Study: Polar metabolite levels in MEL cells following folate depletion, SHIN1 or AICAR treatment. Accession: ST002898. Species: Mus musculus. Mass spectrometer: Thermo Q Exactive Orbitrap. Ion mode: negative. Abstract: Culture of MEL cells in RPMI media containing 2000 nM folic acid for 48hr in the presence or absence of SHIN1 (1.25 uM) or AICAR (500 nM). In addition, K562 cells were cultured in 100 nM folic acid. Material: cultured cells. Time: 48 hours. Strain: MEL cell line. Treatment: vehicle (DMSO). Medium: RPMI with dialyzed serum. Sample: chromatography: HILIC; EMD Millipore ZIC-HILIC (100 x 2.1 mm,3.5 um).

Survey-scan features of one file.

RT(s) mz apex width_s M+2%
192 348.057 8.7e4 19 -
192 448.090 8.2e4 19 -
192 270.025 8.0e4 36 -
192 127.015 7.4e4 23 -
192 227.007 6.6e4 16 -
193 159.041 2.6e5 10 -
193 95.025 2.0e5 17 -
193 271.009 1.9e5 14 -
193 325.067 1.4e5 33 -
193 102.056 1.3e5 21 -
193 401.053 9.3e4 11 -
193 104.035 9.3e4 11 -
193 365.092 8.3e4 44 -
193 105.936 7.8e4 56 -
193 728.562 5.9e4 16 -
195 199.072 2.7e5 24 -
195 170.009 2.3e5 36 -
195 131.035 1.4e5 40 -
195 130.931 7.9e4 16 -
196 176.056 7.6e5 13 -
196 127.003 6.3e5 10 -
196 183.077 1.6e5 24 -
196 100.004 1.4e5 24 -
196 336.093 6.5e4 20 -
197 187.014 2.4e5 20 -
197 335.042 6.4e4 13 -
199 353.049 7.8e5 16 -
199 364.088 6.3e5 44 -
199 109.040 6.2e5 13 -
199 140.035 6.1e5 20 -
199 228.015 4.8e5 17 -
199 196.061 3.5e5 17 -
199 317.051 3.4e5 27 -
199 152.983 2.7e5 14 -
199 123.020 2.1e5 13 -
199 130.014 2.1e5 21 -
199 496.094 1.8e5 14 -
199 288.072 1.8e5 57 -
199 300.036 1.6e5 40 -
199 158.022 1.4e5 19 -
